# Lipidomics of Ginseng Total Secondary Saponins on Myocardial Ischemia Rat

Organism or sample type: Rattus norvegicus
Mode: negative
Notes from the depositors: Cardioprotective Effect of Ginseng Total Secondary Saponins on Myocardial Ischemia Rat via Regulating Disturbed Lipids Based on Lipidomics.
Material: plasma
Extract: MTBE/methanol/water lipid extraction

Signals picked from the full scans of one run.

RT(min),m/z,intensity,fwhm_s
8.10,540.084,1.4e3,13
8.11,584.357,7.8e3,12
8.11,480.303,7.0e3,8
8.11,624.292,4.0e3,12
8.11,541.352,3.0e3,9
8.11,540.438,2.6e3,8
8.11,540.510,2.3e3,7
8.11,540.513,2.2e3,8
8.11,1035.385,2.0e3,4
8.11,540.031,1.3e3,8
8.13,540.219,2.9e3,9
8.13,540.136,2.1e3,12
8.13,1036.529,2.0e3,6
8.15,531.305,3.7e3,10
8.15,532.299,2.8e3,7
8.17,453.282,8.8e3,5
8.17,1015.600,8.3e3,4
8.17,791.490,7.7e3,6
8.17,828.555,5.8e3,8
8.17,676.306,4.6e3,8
8.18,973.628,8.3e3,5
8.18,666.060,5.8e3,12
8.18,600.390,5.3e3,7
8.18,520.266,4.8e3,5
8.18,588.331,3.7e3,11
8.20,904.575,3.4e3,8
8.20,566.363,9.8e2,4
8.22,540.320,6.9e3,3
8.22,640.347,5.5e3,8
8.24,1072.610,5.6e3,5
8.24,1054.637,3.4e3,5
8.26,567.247,4.1e3,7
8.26,993.570,2.6e3,4
8.26,593.249,2.2e3,7
8.26,740.454,1.4e3,10
8.26,1019.382,1.1e3,5
8.27,639.246,5.4e3,6
8.29,509.302,6.3e3,7
8.29,509.306,5.3e3,6
8.29,509.309,5.1e3,6
8.29,509.298,4.9e3,6
8.29,966.664,2.2e3,12
8.31,742.500,4.4e3,22
8.33,1061.680,8.8e3,8
8.33,515.319,2.6e3,5
8.35,627.409,6.3e3,22
8.35,610.373,3.3e3,8
8.35,567.304,1.8e3,4
8.36,556.318,8.9e3,10
8.36,567.329,5.5e3,3
8.36,1104.689,3.5e3,8
8.36,558.315,3.4e3,9
8.36,567.367,2.4e3,7
8.36,584.357,2.0e3,5
8.38,1155.685,5.8e3,5
8.38,696.305,5.1e3,7
8.38,600.390,4.8e3,14
8.38,1077.668,2.8e3,4
8.38,567.391,1.3e3,7
8.38,566.710,9.3e2,11
8.40,716.475,5.7e3,13
8.40,702.322,4.7e3,9
8.40,650.308,3.9e3,8
8.40,624.305,2.4e3,7
8.42,791.491,7.0e3,10
8.42,990.645,4.2e3,5
8.42,1075.697,3.5e3,4
8.44,594.339,8.3e3,5
8.44,592.363,7.1e3,7
8.44,904.576,3.2e3,11
8.44,838.595,1.5e3,14
8.46,988.592,6.1e3,7
8.46,1067.632,4.8e3,9
8.46,466.331,2.9e3,4
8.47,987.645,3.5e3,11
8.47,957.635,2.8e3,5
8.47,1017.708,2.0e3,7
8.49,860.550,4.4e3,9
8.49,818.502,4.0e3,4
8.49,999.612,1.4e3,8
8.51,479.291,3.0e3,5
8.51,599.321,2.8e3,5
8.51,540.321,1.0e3,9
8.62,571.337,6.4e3,8
8.62,494.326,4.0e3,7
8.62,564.332,2.6e3,17
8.64,660.350,3.8e3,7
8.71,620.355,5.7e3,7
8.73,838.595,1.2e3,11
8.80,653.302,4.8e3,8
8.80,485.283,3.4e3,7
8.80,664.345,2.7e3,8
8.80,540.318,8.5e2,7
8.87,949.673,3.2e3,30
8.93,704.338,7.7e3,10
8.93,509.345,6.6e3,7
8.93,791.491,6.4e3,10
8.93,626.321,4.9e3,8
8.93,545.864,1.7e3,4
8.95,1159.718,7.9e3,4
8.95,698.321,6.8e3,8
8.95,653.340,5.5e3,8
8.95,600.390,5.0e3,11
8.95,627.409,5.0e3,15
8.95,1108.721,4.8e3,5
8.95,652.324,4.3e3,7
8.95,904.576,2.8e3,13
8.95,620.324,2.3e3,8
8.95,602.387,2.2e3,7
8.95,568.648,9.9e2,8
8.98,742.500,3.4e3,15
8.98,578.383,2.7e3,5
9.00,642.363,2.3e3,4
9.06,480.310,7.9e3,5
9.09,653.340,4.4e3,5
9.09,721.328,1.8e3,4
9.11,652.324,5.0e3,9
9.11,677.497,4.4e3,11
9.13,1082.702,5.6e3,6
9.13,1091.637,4.3e3,7
9.13,568.121,1.8e3,4
9.13,568.747,1.5e3,6
9.15,594.378,5.2e3,7
9.15,569.378,3.8e3,6
9.15,568.063,2.7e3,3
9.15,568.621,2.7e3,6
9.15,1092.777,2.6e3,6
9.15,568.738,2.3e3,13
9.15,568.632,2.2e3,6
9.15,568.079,2.1e3,5
9.15,568.094,2.0e3,5
9.15,568.709,2.0e3,7
9.15,568.023,1.8e3,7
9.15,568.605,1.6e3,4
9.15,568.679,1.5e3,6
9.15,568.755,1.5e3,5
9.15,567.846,1.4e3,7
9.15,568.687,1.3e3,5
9.16,582.378,5.6e3,7
9.16,612.389,5.5e3,9
9.16,545.873,3.6e3,5
9.16,1092.826,2.8e3,6
9.16,568.129,2.6e3,6
9.16,568.625,2.5e3,7
9.16,568.033,2.5e3,6
9.16,568.609,2.4e3,5
9.16,1092.810,2.3e3,4
9.16,568.681,2.3e3,6
9.16,568.590,2.2e3,8
9.16,568.114,2.1e3,6
9.16,568.073,2.1e3,6
9.16,568.651,1.9e3,4
9.16,567.930,1.9e3,6
9.16,568.691,1.8e3,4
9.16,568.057,1.7e3,5
9.16,568.654,1.5e3,7
9.16,569.231,1.4e3,6
9.16,567.983,1.3e3,5
9.18,1081.698,8.4e3,7
9.18,1083.696,4.7e3,5
9.18,568.714,2.3e3,5
9.18,1092.955,2.2e3,9
9.18,568.087,1.9e3,6
9.18,568.110,1.9e3,7
9.18,568.041,1.9e3,6
9.18,568.770,1.8e3,5
9.18,568.695,1.8e3,5
9.18,567.998,1.7e3,6
9.18,568.047,1.7e3,5
9.18,568.974,1.4e3,6
9.18,567.806,1.1e3,7
9.20,567.611,1.3e3,6
9.21,1003.675,8.0e3,3
9.25,610.259,6.3e3,14
9.25,610.237,5.5e3,13
9.25,610.227,5.5e3,13
9.25,610.540,5.2e3,14
9.25,610.175,4.4e3,12
9.25,610.113,3.7e3,12
9.25,610.123,3.7e3,12
9.26,653.302,8.9e3,5
9.26,480.302,8.3e3,5
9.26,610.631,4.6e3,14
9.26,610.005,3.5e3,10
9.26,610.096,3.3e3,9
9.26,609.798,2.3e3,9
9.26,609.646,1.8e3,9
9.28,1175.644,8.6e3,4
9.28,656.378,6.1e3,9
9.28,1175.620,4.7e3,9
9.28,1175.605,3.5e3,7
9.28,610.146,3.4e3,13
9.28,1175.572,3.1e3,10
9.28,610.090,3.1e3,12
9.28,609.779,3.0e3,7
9.28,611.089,2.8e3,11
9.28,610.130,2.7e3,13
9.28,610.074,2.7e3,12
9.28,610.789,2.6e3,13
9.28,610.056,2.5e3,14
9.28,610.782,2.5e3,13
9.28,610.665,2.4e3,12
9.28,610.801,2.1e3,11
9.28,610.766,2.0e3,12
9.28,609.808,1.8e3,13
9.30,610.656,4.2e3,12
9.30,610.083,3.9e3,8
9.30,611.249,3.7e3,10
9.30,1176.860,3.7e3,6
9.30,610.703,3.0e3,12
9.30,610.743,2.9e3,11
9.30,610.692,2.8e3,11
9.30,610.036,2.8e3,12
9.30,611.164,2.8e3,11
9.30,611.296,2.7e3,13
9.30,610.023,2.7e3,11
9.30,609.874,2.7e3,11
9.30,610.814,2.6e3,8
9.30,609.902,2.5e3,9
9.30,611.221,2.5e3,9
9.30,609.969,2.4e3,11
9.30,611.204,2.3e3,9
9.30,609.997,2.3e3,13
9.30,609.882,2.2e3,10
9.30,609.950,1.7e3,12
9.31,587.862,6.5e3,6
9.31,649.384,5.7e3,8
9.31,1176.879,3.7e3,6
9.31,610.104,3.6e3,12
9.31,587.885,3.4e3,7
9.31,610.642,3.4e3,12
9.31,610.715,3.3e3,13
9.31,610.684,2.9e3,14
9.31,610.678,2.7e3,13
9.31,611.517,2.6e3,12
9.31,610.777,2.4e3,12
9.31,610.945,2.4e3,10
9.31,609.851,2.3e3,11
9.31,610.013,2.2e3,11
9.33,610.490,7.8e3,13
9.33,1179.760,7.8e3,9
9.33,610.264,7.4e3,13
9.33,610.476,6.9e3,14
9.33,614.383,4.4e3,11
9.33,611.305,4.2e3,12
9.33,610.151,3.9e3,13
9.33,610.050,3.3e3,11
9.33,610.635,3.3e3,14
9.33,610.102,3.3e3,10
9.33,610.070,3.3e3,12
9.33,1175.467,3.0e3,6
9.33,609.932,2.9e3,7
9.33,610.660,2.7e3,11
9.33,610.042,2.7e3,10
9.33,609.924,1.8e3,9
9.34,610.463,8.3e3,14
9.34,610.557,5.2e3,12
9.36,610.191,3.8e3,13
9.36,610.132,2.4e3,7
9.36,609.922,2.3e3,4
9.36,609.818,2.1e3,6
9.38,790.437,4.5e3,9
9.38,610.603,3.5e3,12
9.38,610.735,2.4e3,5
9.38,611.149,2.3e3,5
9.38,610.063,2.2e3,9
9.38,610.669,2.2e3,14
9.38,610.044,2.0e3,7
9.38,610.725,1.6e3,5
9.38,609.943,1.5e3,6
9.40,1192.738,7.4e3,9
9.40,611.394,7.0e3,12
9.40,611.407,6.7e3,14
9.40,610.494,5.7e3,14
9.40,610.522,5.1e3,13
9.40,611.411,4.7e3,11
9.40,1165.719,4.4e3,7
9.40,610.549,4.4e3,14
9.40,611.416,4.4e3,14
9.40,610.584,3.3e3,10
9.40,508.341,3.0e3,6
9.40,611.265,2.5e3,5
9.40,610.730,2.4e3,7
9.40,662.335,2.1e3,12
9.40,610.021,2.0e3,8
9.40,611.038,1.8e3,5
9.40,609.979,1.8e3,6
9.40,610.803,1.4e3,8
9.41,740.332,8.2e3,10
9.41,695.351,3.9e3,11
9.41,610.685,1.7e3,6
9.43,746.348,8.7e3,14
9.45,668.332,6.3e3,11
9.45,694.335,5.4e3,13
9.50,1147.756,2.7e3,4
9.52,828.555,8.7e3,11
9.52,747.351,3.2e3,11
9.52,636.350,2.4e3,14
9.54,730.408,3.8e3,4
9.54,742.500,3.6e3,13
9.54,552.368,3.1e3,4
9.56,627.409,6.4e3,10
9.56,568.354,3.0e3,13
9.56,814.336,2.7e3,10
9.58,569.366,4.1e3,12
9.58,940.647,1.8e3,9
9.63,655.474,7.9e3,4
9.63,650.366,7.5e3,7
9.63,864.614,6.9e3,4
9.65,522.357,4.7e3,4
9.72,641.379,4.1e3,5
9.74,692.376,6.8e3,7
9.74,614.360,3.5e3,4
9.74,714.413,1.3e3,7
9.78,607.474,6.8e3,5
9.78,629.455,2.8e3,4
9.81,966.664,4.7e3,8
9.81,981.740,3.6e3,5
9.81,610.349,1.5e3,17
9.83,677.498,8.2e3,7
9.83,957.741,5.3e3,4
9.83,939.644,4.8e3,8
9.83,600.391,4.1e3,12
9.83,746.348,4.1e3,8
9.83,950.677,3.2e3,14
9.85,559.474,4.1e3,5
9.85,426.789,1.2e3,7
9.87,540.332,2.8e3,25
9.87,610.389,9.2e2,10
9.89,684.366,5.4e3,4
9.89,602.388,1.4e3,5
9.96,728.393,6.2e3,4
9.96,760.514,2.7e3,21
10.05,681.297,6.6e3,4
10.05,748.374,3.9e3,4
10.09,664.381,3.3e3,9
10.14,610.352,1.1e3,10
10.23,746.403,4.5e3,4
10.23,792.409,4.4e3,5
10.23,782.380,3.5e3,8
10.25,939.644,7.8e3,5
10.25,600.391,7.5e3,8
10.25,949.673,6.8e3,7
10.25,610.419,6.3e3,4
10.25,838.594,6.2e3,7
10.25,677.497,4.5e3,4
10.25,836.567,2.6e3,8
10.25,746.348,1.8e3,14
10.27,1143.812,6.4e3,4
10.27,966.663,5.3e3,5
10.27,1030.728,5.2e3,4
10.27,737.255,2.8e3,7
10.29,601.280,4.9e3,4
10.29,426.789,1.6e3,19
10.31,931.619,4.6e3,4
10.31,550.283,4.1e3,5
10.31,628.413,2.2e3,23
10.34,775.393,8.7e3,5
10.34,748.374,7.5e3,5
10.34,491.321,1.6e3,7
10.36,524.277,5.3e3,8
10.36,627.363,1.2e3,7
10.38,648.425,3.6e3,4
10.40,582.415,8.5e3,5
10.40,740.473,2.5e3,11
10.42,1012.667,8.6e3,4
10.42,627.410,6.5e3,22
10.42,517.358,2.6e3,5
10.43,610.418,8.6e3,5
10.43,716.475,7.2e3,8
10.43,939.644,6.7e3,7
10.43,677.498,5.7e3,7
10.43,966.664,5.0e3,7
10.45,608.431,4.1e3,4
10.45,1003.690,2.3e3,5
10.45,601.394,1.7e3,7
10.47,742.500,7.6e3,11
10.47,602.387,3.1e3,8
10.47,713.452,1.2e3,9
10.49,550.353,1.7e3,27
10.52,524.277,8.2e3,5
10.54,479.321,5.8e3,9
10.60,540.332,1.7e3,20
10.62,699.407,7.8e3,5
10.62,736.359,2.4e3,7
10.63,663.473,6.5e3,7
10.63,760.515,4.6e3,10
10.63,569.366,1.7e3,11
10.63,777.434,6.7e2,12
10.65,634.447,4.5e3,7
10.67,610.362,1.5e3,16
10.76,501.315,3.2e3,8
10.82,666.436,7.1e3,5
10.85,665.488,2.3e3,5
10.87,577.376,8.5e3,7
10.89,718.428,2.3e3,4
10.91,540.331,1.4e3,10
10.98,735.399,1.7e3,12
11.00,627.410,7.0e3,13
11.00,600.391,6.4e3,11
